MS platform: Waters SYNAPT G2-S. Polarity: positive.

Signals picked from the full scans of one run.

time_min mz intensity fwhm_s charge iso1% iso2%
6.26 141.070 1.1e3 78 - - -
6.26 335.183 8.0e2 73 - - -
6.32 263.163 2.4e3 49 - - -
6.32 259.133 2.2e3 29 - - -
6.32 395.240 2.1e3 49 - - -
6.32 382.259 1.9e3 33 - - -
6.32 137.097 1.7e3 12 - - -
6.32 185.133 1.5e3 95 - - -
6.32 171.117 1.4e3 61 - - -
6.32 129.069 1.4e3 66 - - -
6.32 239.163 1.2e3 46 - - -
6.32 243.139 8.8e2 29 - - -
6.32 215.144 6.7e2 29 - - -
6.41 232.997 2.7e3 24 - - -
6.41 309.132 1.6e3 45 - - -
6.41 454.211 1.4e3 41 - - -
6.41 509.234 1.3e3 25 - - -
6.41 221.117 1.3e3 54 - - -
6.41 305.137 8.9e2 46 - - -
6.47 305.173 2.7e3 25 - - -
6.47 231.138 2.5e3 41 - - -
6.47 135.081 2.4e3 17 - - -
6.47 314.175 2.4e3 25 - - -
6.47 249.111 2.4e3 37 - - -
6.47 247.169 2.4e3 42 - - -
6.47 177.164 1.7e3 45 - - -
6.47 427.191 1.7e3 33 - - -
6.47 175.112 1.6e3 46 - - -
6.47 181.011 1.5e3 29 - - -
6.47 339.178 1.5e3 53 - - -
6.47 485.234 1.5e3 25 - - -
6.47 154.967 1.4e3 53 - - -
6.47 275.201 1.3e3 49 - - -
6.47 229.159 1.3e3 37 - - -
6.47 249.185 1.2e3 75 - - -
6.47 411.234 1.1e3 71 - - -
6.47 439.156 1.1e3 37 - - -
6.47 433.182 1.1e3 37 - - -
6.47 397.184 9.9e2 46 - - -
6.47 377.193 8.4e2 75 - - -
6.47 159.081 8.0e2 46 - - -
6.55 415.193 2.5e3 25 - - -
6.55 107.086 2.5e3 66 - - -
6.55 137.060 2.4e3 29 - - -
6.55 109.102 2.0e3 66 - - -
6.55 335.221 1.7e3 49 - - -
6.55 249.149 1.7e3 41 - - -
6.55 337.162 1.4e3 25 - - -
6.55 289.216 1.4e3 29 - - -
6.55 157.102 1.3e3 78 - - -
6.55 353.230 1.3e3 29 - - -
6.55 189.128 1.1e3 61 - - -
6.55 551.245 9.5e2 36 - - -
6.55 515.205 8.7e2 45 - - -
6.61 289.142 2.1e3 29 - - -
6.61 371.258 1.4e3 49 - - -
6.61 353.193 1.4e3 61 - - -
6.61 237.185 1.4e3 61 - - -
6.61 531.216 1.3e3 20 - - -
6.61 391.209 1.2e3 70 - - -
6.61 331.189 1.2e3 42 - - -
6.69 151.076 2.5e3 20 - - -
6.69 498.173 2.3e3 37 - - -
6.69 257.153 1.8e3 17 - - -
6.69 319.151 1.1e3 58 - - -
6.69 207.138 1.0e3 41 - - -
6.75 483.218 2.6e3 34 - - -
6.75 401.214 2.0e3 45 - - -
6.75 318.174 2.0e3 20 - - -
6.75 193.122 1.9e3 34 - - -
6.75 443.188 1.9e3 24 - - -
6.75 118.066 1.8e3 70 - - -
6.75 289.179 1.5e3 20 - - -
6.75 440.196 1.5e3 29 - - -
6.75 217.159 1.5e3 51 - - -
6.75 275.162 1.4e3 29 - - -
6.75 307.189 1.3e3 42 - - -
6.75 539.278 1.2e3 58 - - -
6.75 407.206 9.8e2 34 - - -
6.81 215.105 2.3e3 24 - - -
6.81 393.224 1.7e3 66 - - -
6.81 463.192 1.6e3 37 - - -
6.81 261.184 8.5e2 49 - - -
6.89 201.164 2.6e3 25 - - -
6.89 149.133 2.1e3 20 - - -
6.89 457.177 2.1e3 24 - - -
6.89 487.229 2.0e3 29 - - -
6.89 267.123 2.0e3 16 - - -
6.89 207.174 1.7e3 32 - - -
6.89 521.271 1.5e3 24 - - -
6.89 409.220 1.4e3 75 - - -
6.89 319.189 1.1e3 29 - - -
6.89 347.183 1.1e3 53 - - -
6.89 427.229 8.8e2 22 - - -
6.89 547.359 7.2e2 25 - - -
6.95 651.369 2.5e3 24 - - -
6.95 303.195 1.8e3 20 - - -
6.95 519.256 1.0e3 45 - - -
7.03 213.164 2.3e3 37 - - -
7.03 321.258 2.2e3 20 - - -
7.03 377.229 1.9e3 46 - - -
7.03 483.251 1.4e3 17 - - -
7.03 459.196 1.2e3 29 - - -
7.03 467.223 1.1e3 33 - - -
7.03 337.198 9.1e2 22 - - -
7.03 567.276 8.0e2 22 - - -
7.03 457.239 5.3e2 28 - - -
7.03 291.195 4.7e2 37 - - -
7.09 325.162 2.1e3 24 - - -
7.09 353.247 2.0e3 41 - - -
7.09 163.148 2.0e3 49 - - -
7.09 344.189 1.8e3 54 - - -
7.09 537.265 1.0e3 44 - - -
7.17 519.223 6.2e2 25 - - -
7.17 509.234 5.6e2 33 - - -
7.17 259.095 4.9e2 20 - - -
7.23 443.223 2.6e3 17 - - -
7.23 236.168 4.7e2 48 - - -
7.28 533.311 2.1e3 20 - - -
7.28 308.206 1.1e3 28 - - -
7.28 383.168 1.0e3 17 - - -
7.28 471.250 4.7e2 16 - - -
7.28 233.078 3.3e2 25 - - -
7.36 495.253 1.3e3 50 - - -
7.36 194.118 9.6e2 144 - - -
7.36 347.220 5.9e2 25 - - -
7.36 143.981 3.8e2 112 - - -
7.36 372.166 3.4e2 48 - - -
7.42 359.183 2.5e3 23 - - -
7.42 459.197 1.7e3 13 - - -
7.42 464.282 1.1e3 25 - - -
7.42 339.158 6.0e2 21 - - -
7.42 513.210 5.3e2 33 - - -
7.42 504.273 4.9e2 28 - - -
7.42 261.132 3.6e2 64 - - -
7.50 392.279 2.4e3 20 - - -
7.56 537.302 2.3e3 16 - - -
7.56 505.279 7.4e2 32 - - -
7.56 107.050 2.4e2 20 - - -
7.64 329.173 1.1e3 20 - - -
7.64 140.994 4.9e2 116 - - -
7.64 265.141 3.6e2 16 - - -
7.69 350.254 2.5e3 31 1 28 12
7.69 491.261 9.9e2 28 - - -
7.69 317.135 7.8e2 23 - - -
7.69 535.286 5.2e2 33 - - -
7.69 277.177 4.2e2 28 - - -
7.75 115.965 2.3e3 158 - - -
7.75 367.210 1.8e3 20 - - -
7.75 293.173 7.8e2 31 - - -
7.75 447.234 6.1e2 24 - - -
7.75 443.203 4.5e2 31 - - -
7.75 142.983 1.7e2 20 - - -
7.83 157.085 2.6e2 67 - - -
7.83 182.962 2.0e2 39 - - -
7.89 117.960 1.0e3 161 - - -
7.89 235.166 6.0e2 16 - - -
7.89 221.116 2.8e2 28 - - -
7.89 178.122 2.4e2 56 - - -
7.97 249.184 1.6e3 21 - - -
7.97 329.229 8.3e2 21 - - -
7.97 187.147 3.2e2 20 - - -
7.97 220.935 1.9e2 33 - - -
8.02 345.205 1.7e3 16 - - -
8.02 371.163 1.0e3 20 - - -
8.02 381.260 7.0e2 23 - - -
8.02 245.152 6.9e2 28 - - -
8.02 293.210 6.1e2 20 - - -
8.02 181.072 3.1e2 76 - - -
8.02 119.958 2.3e2 59 - - -
8.02 271.191 2.3e2 43 - - -
8.10 337.105 1.9e3 16 - - -
8.10 286.310 9.4e2 28 - - -
8.10 351.213 6.3e2 20 - - -
8.10 323.162 6.3e2 15 - - -
8.10 259.167 5.4e2 20 - - -
8.10 247.167 2.6e2 64 - - -
8.16 175.133 9.0e2 16 - - -
8.16 102.955 4.5e2 144 - - -
8.16 140.996 4.4e2 31 - - -
8.16 230.144 2.9e2 56 - - -
8.16 283.225 2.1e2 20 - - -
8.22 367.246 1.0e3 15 - - -
8.22 112.967 4.9e2 79 - - -
8.22 113.964 3.3e2 44 - - -
8.22 309.206 2.6e2 36 - - -
8.22 144.081 2.0e2 28 - - -
8.22 252.878 1.9e2 31 - - -
8.29 271.188 1.5e3 16 - - -
8.29 402.355 1.2e3 16 - - -
8.29 436.345 1.1e3 33 1 28 -
8.29 153.066 2.6e2 44 - - -
8.29 104.071 2.2e2 41 - - -
8.29 101.959 2.2e2 49 - - -
8.35 329.208 8.5e2 41 - - -
8.35 321.203 6.7e2 20 - - -
8.35 243.885 4.2e2 136 - - -
8.35 215.890 3.8e2 64 - - -
8.35 315.193 2.9e2 24 - - -
8.35 287.161 2.1e2 44 - - -
8.35 189.114 1.7e2 24 - - -
8.43 141.984 2.1e3 153 - - -
8.43 289.154 1.9e3 13 - - -
8.43 126.960 7.0e2 81 - - -
8.43 365.230 4.6e2 16 - - -
8.43 226.159 2.5e2 61 - - -
8.49 293.209 8.8e2 45 - - -
8.49 220.112 3.2e2 43 - - -
8.49 138.981 3.2e2 44 - - -
8.49 116.963 2.1e2 44 - - -
8.57 124.965 1.7e3 128 - - -
8.57 263.199 9.4e2 28 - - -
8.57 165.991 7.2e2 104 - - -
8.57 116.971 2.8e2 79 - - -
8.57 351.252 1.9e2 31 - - -
8.62 100.957 2.5e3 158 - - -
8.62 379.245 1.1e3 16 - - -
8.62 401.152 5.0e2 65 - - -
8.68 638.384 2.3e3 28 - - -
8.68 385.178 1.9e3 40 1 28 -
8.68 395.241 1.3e3 15 - - -
8.68 100.510 7.7e2 48 - - -
8.68 632.371 7.6e2 28 - - -
8.68 167.986 2.6e2 72 - - -
8.76 564.341 2.6e3 12 - - -
8.76 277.214 1.3e3 20 - - -
8.76 579.020 1.3e3 17 3 102 -
8.76 279.193 1.2e3 20 - - -
8.76 405.261 4.2e2 33 - - -
8.76 319.224 4.1e2 21 - - -
8.76 133.975 4.1e2 100 - - -
8.82 149.024 2.1e3 21 - - -
8.82 581.332 1.5e3 28 - - -
8.82 658.385 4.3e2 41 - - -
8.82 508.381 4.1e2 24 - - -
8.82 582.326 3.2e2 36 - - -
8.90 133.087 5.1e2 28 - - -
8.90 241.178 3.2e2 53 - - -
8.96 460.798 1.6e3 12 - - -
8.96 132.056 3.5e2 76 - - -
9.04 228.233 1.7e3 20 - - -
9.04 313.214 1.6e3 25 - - -
9.04 133.064 1.3e3 149 - - -
9.04 321.240 7.4e2 37 - - -
9.04 751.513 4.1e2 17 - - -
9.10 282.280 2.3e3 12 - - -
9.10 550.431 2.1e3 25 1 32 -
9.10 291.229 1.2e3 20 - - -
9.10 619.434 1.1e3 32 - - -
9.10 482.314 8.5e2 12 - - -
9.10 557.093 5.1e2 62 - - -
9.15 448.272 4.4e2 20 - - -
9.15 398.241 3.7e2 90 - - -
9.15 195.088 2.7e2 37 - - -
9.23 399.214 1.4e3 17 - - -
9.23 307.225 6.1e2 17 - - -
9.23 156.080 2.9e2 32 - - -
9.29 467.304 1.2e3 24 - - -
9.29 305.245 1.1e3 25 - - -
9.29 445.293 7.5e2 24 - - -
9.29 383.184 7.0e2 35 - - -
9.29 399.271 5.2e2 24 - - -
9.29 345.240 4.7e2 44 - - -
9.29 374.302 2.4e2 21 - - -
9.37 473.343 1.3e3 20 - - -
9.37 357.240 9.3e2 17 - - -
9.37 174.090 5.3e2 73 - - -
9.37 164.931 3.5e2 33 - - -
9.37 181.072 2.9e2 65 - - -
9.37 381.262 2.7e2 40 - - -
9.43 236.168 9.5e2 149 - - -
9.43 355.246 7.2e2 33 - - -
9.43 137.071 5.9e2 37 - - -
9.43 622.466 4.4e2 28 - - -
9.43 311.127 4.2e2 109 - - -
9.43 274.171 4.1e2 25 - - -
9.43 302.080 3.9e2 41 - - -
9.43 251.125 3.5e2 153 - - -
9.43 164.082 3.4e2 65 - - -
9.51 171.150 2.1e3 250 - - -
9.51 735.519 1.7e3 20 - - -
9.51 199.181 1.3e3 246 - - -
9.51 351.252 1.2e3 12 - - -
9.51 329.229 5.8e2 57 - - -
9.51 659.286 5.6e2 17 - - -
9.51 242.849 4.8e2 57 - - -
9.51 317.208 4.1e2 33 - - -
9.51 305.157 3.6e2 85 - - -
9.51 333.334 3.4e2 201 - - -
9.51 352.898 3.3e2 44 - - -
9.51 286.310 2.9e2 73 - - -
9.57 371.255 2.6e3 20 - - -
9.57 383.278 1.8e3 12 - - -
9.57 339.250 1.5e3 17 - - -
9.57 663.462 9.5e2 45 - - -
9.57 664.515 8.9e2 25 - - -
9.57 239.090 7.0e2 153 - - -
9.57 224.029 6.5e2 145 - - -
9.57 136.022 6.4e2 108 - - -
9.57 595.345 5.9e2 28 - - -
9.57 343.223 5.5e2 37 - - -
9.57 284.815 4.6e2 45 - - -
9.57 207.111 4.2e2 189 - - -
9.57 443.300 3.9e2 33 - - -
9.57 258.821 3.7e2 57 - - -
9.57 293.173 3.1e2 73 - - -
9.57 339.157 2.8e2 50 - - -
9.63 427.245 2.0e3 24 - - -
9.63 531.384 1.2e3 15 - - -
9.63 443.218 1.0e3 28 - - -
9.63 114.067 9.7e2 173 - - -
9.63 377.326 6.7e2 33 - - -
9.63 353.210 5.9e2 24 - - -
9.63 415.280 5.6e2 28 - - -
9.63 388.850 4.7e2 72 - - -
9.63 382.316 4.4e2 197 - - -
9.63 114.092 4.0e2 68 - - -
9.63 761.566 3.4e2 60 - - -
9.63 308.207 3.0e2 28 - - -
9.63 719.533 3.0e2 28 - - -
9.71 200.863 2.1e3 88 - - -
9.71 270.280 1.8e3 17 - - -
9.71 282.279 1.5e3 17 - - -
9.71 471.327 8.8e2 20 - - -
9.71 357.204 8.3e2 13 - - -
9.71 350.255 8.1e2 37 - - -
9.71 233.077 6.7e2 33 - - -
9.71 226.159 5.9e2 161 - - -
9.71 164.119 5.8e2 229 - - -
9.71 609.359 5.5e2 45 - - -
9.71 229.069 4.6e2 78 - - -
9.71 359.201 4.3e2 40 - - -
9.71 515.390 4.1e2 17 - - -
9.71 100.076 4.1e2 64 - - -
9.71 481.310 4.0e2 28 - - -
9.71 136.049 4.0e2 68 - - -
9.71 318.124 3.5e2 52 - - -
9.71 489.193 3.3e2 40 - - -
9.71 181.096 2.9e2 45 - - -
9.71 291.156 2.7e2 41 - - -
9.71 277.176 2.1e2 41 - - -
9.77 282.222 2.1e3 32 - - -
9.77 166.084 1.3e3 105 - - -
9.77 220.112 5.9e2 85 - - -
9.77 231.122 5.1e2 57 - - -
9.77 138.055 4.6e2 101 - - -
9.77 495.330 4.2e2 37 - - -
9.77 338.341 4.0e2 81 - - -
9.77 705.521 2.9e2 35 - - -
9.77 258.139 2.8e2 28 - - -
9.85 250.178 1.5e3 20 - - -
9.85 457.349 7.1e2 45 - - -
9.85 109.076 6.4e2 81 - - -
9.85 304.300 5.0e2 233 - - -
9.85 145.105 4.7e2 97 - - -
9.85 307.188 3.8e2 65 - - -
9.85 185.889 3.6e2 121 - - -
9.85 259.152 3.5e2 65 - - -
9.85 684.200 3.3e2 37 - - -
9.85 329.193 3.3e2 72 - - -
9.85 397.292 3.0e2 37 - - -
9.85 442.301 2.3e2 45 - - -
9.90 501.375 1.2e3 25 - - -
9.90 336.838 7.2e2 76 - - -
9.90 285.204 5.3e2 250 - - -
9.90 179.118 4.1e2 48 - - -
9.90 134.071 4.0e2 121 - - -
9.90 171.063 3.0e2 85 - - -
9.90 621.273 2.9e2 48 - - -
9.90 708.809 2.9e2 32 - - -
9.90 300.788 2.8e2 33 - - -
9.90 232.170 2.7e2 48 - - -
9.90 201.864 2.5e2 28 - - -
9.98 301.075 1.6e3 237 1 32 -
9.98 413.323 1.5e3 20 - - -
9.98 216.837 1.0e3 88 - - -
9.98 315.178 8.6e2 65 - - -
9.98 326.886 6.0e2 152 - - -
9.98 149.083 5.2e2 262 - - -
9.98 221.164 4.6e2 32 - - -
9.98 457.344 4.3e2 32 - - -
9.98 404.824 4.3e2 81 - - -
9.98 608.786 3.9e2 161 - - -
9.98 399.244 3.1e2 32 - - -
9.98 313.159 2.9e2 40 - - -
10.04 466.317 1.5e3 20 - - -
10.04 252.876 1.1e3 100 - - -
10.04 176.119 8.3e2 124 - - -
10.04 150.103 7.9e2 217 - - -
10.04 249.184 6.3e2 23 - - -
10.04 289.126 5.9e2 212 - - -
10.04 195.122 5.6e2 35 - - -
10.04 177.114 5.5e2 81 - - -
10.04 473.307 5.2e2 23 - - -
10.04 259.116 4.7e2 81 - - -
10.04 351.254 4.2e2 36 - - -
10.04 377.209 4.1e2 77 - - -
10.04 167.080 4.0e2 169 - - -
10.04 128.954 3.6e2 60 - - -
10.04 178.134 3.5e2 88 - - -
